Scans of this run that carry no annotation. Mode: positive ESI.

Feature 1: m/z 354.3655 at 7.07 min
peak_mz,Height
354.3654,999
284.2825,363
285.2878,122
186.1679,33
179.0866,28
158.1317,22
230.1210,22

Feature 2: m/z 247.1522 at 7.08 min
peak_mz,Height
124.0616,999
148.0646,312
107.0319,107
83.0304,82
125.0623,79
165.0929,78
189.0956,53
149.0658,28

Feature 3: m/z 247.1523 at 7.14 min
peak_mz,Height
124.0618,999
148.0636,199
165.0937,111
107.0324,97
125.0657,75
83.0303,42
189.0944,35
106.0601,20

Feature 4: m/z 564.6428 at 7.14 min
peak_mz,Height
564.6429,999
310.2973,37
282.2648,31
562.4518,15
283.2704,13
311.2910,12
312.3538,12
561.4003,12
299.2958,11
311.1451,11
284.2802,9
561.4660,9
561.3490,9
123.0885,9
281.2835,9
312.3109,9
107.0582,8
284.3092,8
310.3415,8
562.5388,8

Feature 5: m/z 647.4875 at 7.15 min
peak_mz,Height
647.4877,999
645.4739,252
335.2124,136
391.2380,101
644.4920,78
333.1964,65
607.4281,63
197.0636,48
121.0770,41
291.1837,40
314.2638,37

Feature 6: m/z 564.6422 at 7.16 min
peak_mz,Height
564.6432,999
310.3001,46
282.2685,45
561.4053,25
299.2946,25
561.4486,20
562.4277,18
327.3296,17
311.3078,16
312.3225,13
284.2842,12
311.2865,11
282.3031,10
281.2810,9
283.2544,9
71.0527,7
254.2710,7
95.0565,7

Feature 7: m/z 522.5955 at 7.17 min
peak_mz,Height
522.5944,999
296.3150,40
519.4392,28
519.4014,27
270.3094,21

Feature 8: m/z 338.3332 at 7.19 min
peak_mz,Height
256.2476,999
338.3320,681
97.0718,453
88.0454,441
121.0743,435
100.0478,408
83.0553,393
95.0575,381
296.3197,360
149.1103,315
116.0809,291
102.0632,276
142.0994,261
128.0817,255
134.0738,204
278.1274,201

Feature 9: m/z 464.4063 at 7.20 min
peak_mz,Height
464.4036,999
436.4079,234
446.3937,204
254.1602,169
236.1488,120
437.4162,119
226.1674,111
107.0592,101
225.0252,93
418.4014,71
123.0934,69
208.1518,68
154.1029,68
462.4000,68
447.4038,65
281.0368,57
165.0679,57
172.1128,54
84.0511,53
177.0681,53
421.3368,52

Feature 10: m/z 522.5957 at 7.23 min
peak_mz,Height
522.5952,999
268.2874,29
296.3210,27
270.3015,17
519.3960,16
295.1418,16
519.4760,14

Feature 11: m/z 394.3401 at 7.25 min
peak_mz,Height
394.3400,999
134.0728,123
322.2432,40
323.2502,25
135.0757,17
95.0568,16
355.2397,13
175.0967,10
209.0632,9
111.0885,9

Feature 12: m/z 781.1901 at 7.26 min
peak_mz,Height
781.1907,999
355.0629,231
357.0597,226
356.0618,155
359.0229,113
361.0188,112
223.0464,109
299.0508,108
371.0935,107
285.0000,103
431.0814,99
301.0478,91
300.0521,90
373.0911,85
360.0196,74
358.0556,74
722.6244,69
430.0844,60
779.5786,58
225.0424,57
372.0929,56
286.9938,53

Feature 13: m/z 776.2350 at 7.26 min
peak_mz,Height
355.0613,999
299.0504,503
359.0209,393
356.0613,384
371.0929,334
223.0469,259
284.9969,248
429.0837,208
357.0591,173
360.0219,172
372.0936,140
373.0856,119
297.0720,116
341.0094,115
300.0516,106
430.0819,96
149.0242,93
445.1166,84
281.0396,79
225.0275,76
73.0148,76
446.1132,75

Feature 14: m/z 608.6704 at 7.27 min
peak_mz,Height
608.6703,999
352.3857,212
296.3201,203
590.6594,66
353.3892,58
297.3232,50
591.6622,37
300.3159,31
356.3815,27
324.3530,16
338.3687,13
606.6562,12
282.3030,10
357.3884,9
301.3177,7
354.3902,6
592.6646,6

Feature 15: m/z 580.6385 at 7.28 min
peak_mz,Height
580.6384,999
296.3198,180
324.3528,176
578.6586,169
268.2867,79
562.6273,76
352.3851,66
325.3561,39
297.3242,37
563.6312,30
300.3153,22
328.3483,21
353.3871,21
269.2927,13
282.3013,10
356.3781,9
272.2807,8
564.6367,8
578.4550,6
326.3580,5
310.3420,5

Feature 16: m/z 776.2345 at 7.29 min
peak_mz,Height
355.0619,999
299.0505,519
359.0205,422
356.0623,338
223.0462,318
371.0944,310
429.0834,237
357.0595,203
284.9976,187
360.0204,177
300.0476,118
372.0972,108
281.0367,107
341.0083,94
297.0696,94
167.0344,87
445.1158,83
285.9975,82
430.0829,81
361.0176,80
224.0480,73
373.0862,70

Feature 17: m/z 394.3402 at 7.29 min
peak_mz,Height
394.3398,999
134.0723,110
323.2508,38
133.0751,20
159.0959,20
322.2422,14
137.1079,14
145.0805,13

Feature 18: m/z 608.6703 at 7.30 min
peak_mz,Height
608.6703,999
296.3198,215
352.3862,198
590.6597,66
297.3234,59
353.3885,57
591.6640,32
300.3141,29
356.3801,23
606.6529,17
338.3697,15
324.3523,14
354.3940,7
357.3849,6
282.3022,6
592.6650,6
301.3163,6

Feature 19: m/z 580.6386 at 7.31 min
peak_mz,Height
580.6384,999
324.3527,153
296.3204,146
578.6586,125
268.2877,68
562.6266,67
352.3854,66
325.3561,44
297.3254,35
563.6295,30
353.3860,19
300.3168,19
328.3481,17
269.2911,13
272.2811,9
577.4421,7
326.3637,7
310.3323,7
564.6348,6
282.3012,6
356.3792,6
578.4421,5

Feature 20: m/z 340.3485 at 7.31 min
peak_mz,Height
340.3485,999
256.2499,111
121.0737,69
338.3328,68
102.0629,55
88.0459,49
338.2755,44
85.0729,43
321.3010,40
114.0655,38
163.1296,36
100.0457,34
200.1884,32
83.0563,30
93.0411,29
95.0581,28
116.0815,27

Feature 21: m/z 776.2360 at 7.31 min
peak_mz,Height
355.0620,999
299.0511,461
356.0614,430
359.0187,411
223.0480,346
284.9978,255
357.0583,234
371.0934,210
429.0816,156
167.0369,137
360.0193,124
281.0396,118
773.5700,117
361.0190,111
372.0972,107
301.0496,98
149.0215,95
225.0285,93
341.0062,92
774.5729,83
373.0831,82
300.0474,82

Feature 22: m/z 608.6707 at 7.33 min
peak_mz,Height
608.6703,999
296.3199,208
352.3857,208
590.6609,67
297.3238,50
353.3891,45
591.6622,36
300.3136,24
356.3798,22
606.6536,13
338.3707,12
324.3530,11
282.3022,10
592.6630,8
301.3198,8
354.3926,6

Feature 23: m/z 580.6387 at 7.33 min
peak_mz,Height
580.6387,999
324.3538,175
296.3194,174
578.6578,150
562.6266,72
352.3848,65
268.2865,65
297.3232,53
325.3554,51
563.6331,31
300.3144,25
328.3473,19
353.3904,17
269.2904,11
282.3018,11
272.2820,11
356.3801,11
310.3391,7
326.3611,6
564.6397,6
577.4391,5
270.3022,5

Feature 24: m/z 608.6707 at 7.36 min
peak_mz,Height
608.6707,999
296.3202,244
352.3860,231
590.6614,69
353.3896,66
297.3237,58
591.6658,33
300.3155,27
356.3817,24
338.3679,17
282.3038,15
606.6544,13
324.3531,10
354.3910,9
301.3159,8
298.3269,8
357.3843,5
592.6612,5

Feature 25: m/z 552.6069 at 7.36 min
peak_mz,Height
552.6065,999
296.3200,535
297.3238,122
550.6267,83
534.5970,79
300.3146,52
535.5961,32
282.3034,22
268.2885,13
298.3282,12

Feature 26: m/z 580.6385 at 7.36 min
peak_mz,Height
580.6383,999
296.3201,166
324.3529,161
578.6582,145
268.2867,74
352.3856,70
562.6262,60
297.3234,49
325.3564,44
563.6293,34
328.3479,19
300.3163,18
353.3899,14
577.4432,11
269.2912,10
578.4545,9
282.3016,8
310.3370,8
354.3900,5

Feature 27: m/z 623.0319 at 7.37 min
peak_mz,Height
623.0317,999
540.0049,856
477.9855,329
558.0161,274
475.9884,191
393.9652,184
455.9837,177
413.9720,114
415.9655,112
331.9449,100
541.0048,96
351.9537,82
457.9793,58
289.9304,57
353.9477,48
291.9267,47
287.9363,45
269.9231,41
478.9853,40
395.9603,39
411.9761,39

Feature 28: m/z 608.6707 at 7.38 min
peak_mz,Height
608.6700,999
296.3205,204
352.3856,196
590.6594,69
353.3892,52
297.3231,49
300.3156,26
591.6633,24
356.3817,19
606.6571,12
324.3522,12
282.3024,12
338.3679,10
354.3923,8
357.3868,7
592.6680,6
298.3271,6

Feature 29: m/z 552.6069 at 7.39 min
peak_mz,Height
552.6065,999
296.3203,511
297.3233,126
534.5955,99
550.6285,86
300.3142,45
535.6007,36
282.3029,21
301.3197,14
268.2873,13
298.3270,13
324.3520,12

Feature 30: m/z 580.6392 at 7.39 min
peak_mz,Height
580.6381,999
324.3531,166
296.3203,163
578.6581,163
562.6266,80
268.2881,70
352.3843,69
325.3560,45
297.3235,38
563.6307,35
300.3154,20
328.3470,19
269.2893,18
353.3871,16
282.3019,11
564.6359,9
577.4395,8
329.3527,7
298.3242,7
310.3347,7
356.3799,7
326.3648,6

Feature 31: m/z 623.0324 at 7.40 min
peak_mz,Height
623.0319,999
540.0037,796
477.9853,286
558.0159,223
475.9897,179
393.9636,160
455.9838,147
413.9712,92
541.0062,81
415.9680,80
331.9444,74
351.9509,59
457.9774,58
289.9307,57
621.4496,48
353.9459,38
290.9142,38

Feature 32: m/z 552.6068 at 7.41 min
peak_mz,Height
552.6065,999
296.3203,588
297.3237,137
534.5967,87
550.6282,87
300.3151,63
535.5998,36
282.3037,24
301.3196,17
324.3536,15
268.2881,14

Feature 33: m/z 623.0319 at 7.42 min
peak_mz,Height
623.0312,999
540.0038,869
477.9859,296
558.0144,285
393.9635,157
455.9826,156
475.9907,150
413.9710,111
415.9666,104
541.0080,98
331.9444,89
351.9517,74
621.4473,59
289.9324,52
457.9792,51
353.9471,41
478.9795,36

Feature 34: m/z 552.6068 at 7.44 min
peak_mz,Height
552.6063,999
296.3203,560
297.3237,121
534.5956,85
550.6273,74
300.3150,58
535.5994,41
282.3038,27
298.3271,20
268.2865,16
324.3573,14
301.3177,12

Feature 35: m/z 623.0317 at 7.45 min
peak_mz,Height
623.0314,999
540.0038,827
477.9858,354
558.0146,256
455.9831,164
475.9908,149
393.9638,147
413.9709,115
415.9658,101
541.0051,92
331.9458,85
351.9519,61
457.9794,56
289.9320,54
125.9660,45
269.9244,38
621.4464,38
352.9378,37

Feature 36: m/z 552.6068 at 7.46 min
peak_mz,Height
552.6064,999
296.3199,600
297.3229,115
534.5963,88
550.6263,84
300.3154,57
535.5984,39
282.3045,22
298.3279,16
268.2882,16
301.3192,14

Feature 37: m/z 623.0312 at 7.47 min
peak_mz,Height
623.0319,999
540.0037,883
477.9850,339
558.0151,281
393.9626,184
455.9811,173
475.9897,161
415.9675,114
413.9713,111
541.0043,105
351.9516,77
331.9436,72
457.9784,51
621.4504,48
289.9322,43
287.9365,40
395.9592,39

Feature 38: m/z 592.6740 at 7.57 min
peak_mz,Height
592.6732,999
340.3870,15
340.3443,13
284.3204,11
590.4770,11
590.6573,11
312.3173,8
282.3021,8
311.2844,7
589.4276,6
589.4758,6
590.5302,6
237.0945,6
296.3217,6

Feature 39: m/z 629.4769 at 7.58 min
peak_mz,Height
629.4761,999
317.1972,98
627.4997,56
318.2026,46
299.0489,46
424.3604,44
373.2266,37
313.2672,36
355.0594,33
627.4615,31
223.0447,30
626.4562,30
627.4199,29
489.3898,25
339.1803,24
123.0146,23
295.1110,22
286.0022,22
267.1148,22
319.2096,21
423.3473,21

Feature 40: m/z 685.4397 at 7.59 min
peak_mz,Height
685.4366,999
683.5593,88
411.3586,74
683.4775,60
119.0578,54
353.2520,47
683.3831,44
197.0669,42
682.5239,42
317.1936,39
437.1939,39
664.6352,39

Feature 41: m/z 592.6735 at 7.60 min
peak_mz,Height
592.6743,999
589.4842,15
282.3069,12
284.2795,11
590.6584,11
590.4828,9
284.3164,9
312.3180,7
590.4378,7
340.3830,6
338.3721,6
311.2899,5

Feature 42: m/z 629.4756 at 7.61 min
peak_mz,Height
629.4750,999
317.1987,251
355.0608,124
627.4933,123
373.2302,113
318.2005,43
223.0497,41
299.0500,41
424.3565,41
626.5103,40
375.3032,36
375.2387,35
319.2103,32
163.1264,31
197.0597,27

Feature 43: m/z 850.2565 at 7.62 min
peak_mz,Height
355.0611,999
356.0627,372
299.0507,321
371.0944,319
359.0208,265
429.0814,208
223.0488,200
357.0611,155
284.9974,150
372.0936,132
300.0495,109
281.0384,107
373.0797,107
360.0202,96
297.0724,89
430.0832,72
445.1138,69
431.0821,67
73.0139,62
446.1178,62
167.0346,60
341.0054,57

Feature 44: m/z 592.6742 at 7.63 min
peak_mz,Height
592.6742,999
589.4781,14
590.4793,13
284.3196,10
282.3047,10
590.6457,9
340.3508,8
589.4402,8
284.2841,8
340.3863,6
310.3010,6
589.5652,5

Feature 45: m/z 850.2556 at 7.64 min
peak_mz,Height
355.0610,999
299.0513,323
356.0633,299
371.0937,296
359.0202,260
429.0841,229
357.0594,185
284.9961,146
223.0481,141
372.0921,123
360.0219,90
300.0525,80
431.0818,80
281.0390,77
361.0179,74
297.0704,72
445.1115,70
430.0812,70
373.0859,64
266.9869,63
341.0091,57
301.0464,48

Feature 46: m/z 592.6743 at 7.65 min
peak_mz,Height
592.6740,999
340.3506,13
589.4776,12
589.4342,9
282.3024,8
590.6580,8
284.2811,8
576.6419,7
340.3827,7
312.3173,7
338.3678,6
589.3951,6
352.3858,6
547.2790,5
284.3186,5

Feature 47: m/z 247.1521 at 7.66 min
peak_mz,Height
124.0616,999
148.0640,288
165.0940,110
107.0328,110
83.0307,65
149.0647,52
125.0618,32

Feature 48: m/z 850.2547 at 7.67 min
peak_mz,Height
355.0620,999
371.0914,409
359.0202,383
356.0619,320
299.0505,314
429.0840,282
223.0469,267
357.0585,225
284.9966,195
372.0943,149
445.1149,135
360.0199,114
225.0289,107
297.0679,102
281.0368,97
300.0535,95
167.0348,82
430.0821,75
373.0871,72
285.9979,64
446.1177,64
431.0846,63

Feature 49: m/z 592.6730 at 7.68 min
peak_mz,Height
592.6744,999
590.6591,15
590.4890,11
340.3519,8
340.3791,8
311.2849,7
284.2786,6
282.3041,6
312.3167,6
338.3658,6
589.4432,6
123.0150,6
296.3195,6
181.0648,5
284.3163,5
338.3330,5
590.5980,5

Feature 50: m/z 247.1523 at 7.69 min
peak_mz,Height
124.0613,999
148.0636,302
165.0925,144
107.0328,135
125.0650,97

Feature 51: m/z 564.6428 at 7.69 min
peak_mz,Height
564.6433,999
561.4471,45
307.2138,34
562.4468,32
310.2983,31
282.2647,31
281.2828,18
299.2973,14
311.2869,14
284.2810,13
562.6338,13
283.2629,12
312.3145,12
209.0609,11
123.0909,10
156.0874,8
562.5139,8
221.0995,8
284.3304,8

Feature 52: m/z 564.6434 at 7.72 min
peak_mz,Height
564.6426,999
561.4459,45
562.4508,45
310.2999,26
311.2800,23
284.2825,21
282.2663,20
307.2144,19
561.3970,19
562.4039,19
123.0169,14
312.3485,11
561.5249,10
135.0908,9
312.3126,8
299.2935,8
310.3381,8

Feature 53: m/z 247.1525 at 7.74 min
peak_mz,Height
124.0614,999
148.0654,155
165.0920,101
107.0315,74
125.0627,45
83.0292,34
190.0990,21

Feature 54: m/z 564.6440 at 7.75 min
peak_mz,Height
564.6422,999
561.4517,36
310.2974,32
562.4587,24
311.2944,23
282.2729,20
307.2123,18
251.1100,13
281.2870,11
283.2523,11
352.3819,10
561.3498,10
284.2839,10
562.6173,10
312.3714,10
95.0558,9
561.5815,9
562.5098,8
309.3161,8

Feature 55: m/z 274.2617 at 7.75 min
peak_mz,Height
274.2628,999
256.2498,220
254.2349,150
106.0574,113
272.2482,82
230.1204,70
230.2289,59
88.0447,54

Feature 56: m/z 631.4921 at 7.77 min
peak_mz,Height
631.4910,999
629.3745,843
629.5079,106
319.2143,77
375.2423,54
284.9954,43
628.4986,28
355.0625,26
320.2192,25
313.2671,23
195.1196,22
375.2982,22
377.2549,21
356.0600,21
357.0593,17

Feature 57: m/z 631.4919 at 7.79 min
peak_mz,Height
631.4908,999
629.3729,679
319.2142,171
375.2453,58
313.2625,43
629.4732,34
355.0618,33
320.2196,32
377.2566,30
628.4867,27
195.1157,25
299.0501,22
376.2509,19
300.0515,17
196.0826,16
137.0316,16
314.2639,16
95.0546,15
321.2254,15
281.0347,14
349.2274,14

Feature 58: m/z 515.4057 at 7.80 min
peak_mz,Height
515.4033,999
483.3765,701
256.2485,232
512.5002,222
484.3786,185
283.2533,162
513.5083,137
513.4194,99
257.2528,77
123.0156,68
284.2560,53
123.0914,49
512.4148,48
237.0906,46
485.3790,41
274.2587,38
137.0339,34
513.3333,33
81.0377,26

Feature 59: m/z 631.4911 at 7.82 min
peak_mz,Height
631.4921,999
629.3750,615
319.2145,152
375.2427,116
629.5065,58
629.5530,44
313.2621,40
320.2215,37
355.0634,37
376.2400,26
628.5414,23
474.3192,19
530.3809,18
377.2569,17
359.0202,17
375.2858,14
613.5057,14
195.1199,14
279.1137,12
321.2309,12

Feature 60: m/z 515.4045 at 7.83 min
peak_mz,Height
515.4054,999
483.3798,468
256.2516,335
283.2518,311
512.5035,241
484.3824,240
513.5059,101
228.2195,73
513.4194,71
512.4201,60
257.2527,55
485.3801,49
123.0898,44
476.3868,39
274.2640,39

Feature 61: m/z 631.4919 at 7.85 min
peak_mz,Height
631.4911,999
319.2134,176
629.3728,129
375.2444,72
474.3055,50
320.2177,44
629.4786,39
530.3741,36
629.5462,36
313.2646,29
355.0599,25
586.4363,25
628.5003,22
376.2494,21
531.3778,20
475.3126,18
322.2355,18
95.0571,17
629.3002,16
299.0542,16
177.0664,14
371.0904,14

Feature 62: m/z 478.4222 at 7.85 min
peak_mz,Height
478.4215,999
450.4277,226
446.3960,149
451.4339,137
460.4085,135
268.1773,132
240.1828,114
250.1629,74
448.4077,68
461.4131,52
447.3959,47
251.1666,41
186.1315,41
294.2999,41
123.0170,39
292.2904,38
452.4336,33
309.1213,32
416.3841,31
418.4015,29
476.4034,28
84.0496,28

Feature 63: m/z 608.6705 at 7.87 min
peak_mz,Height
608.6707,999
296.3204,217
352.3857,209
590.6583,73
297.3237,54
353.3899,53
591.6627,32
300.3149,24
356.3808,22
338.3691,11
324.3530,11
606.6508,10
282.3029,9
357.3866,8
301.3197,6
592.6697,6
354.3903,5

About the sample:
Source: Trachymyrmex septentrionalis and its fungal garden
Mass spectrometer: impact HD
This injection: extract: dichloromethane:methanol 2:1; latitude and longitude as deposited: 39.92 N, 74.52 W; material: fungus garden
Data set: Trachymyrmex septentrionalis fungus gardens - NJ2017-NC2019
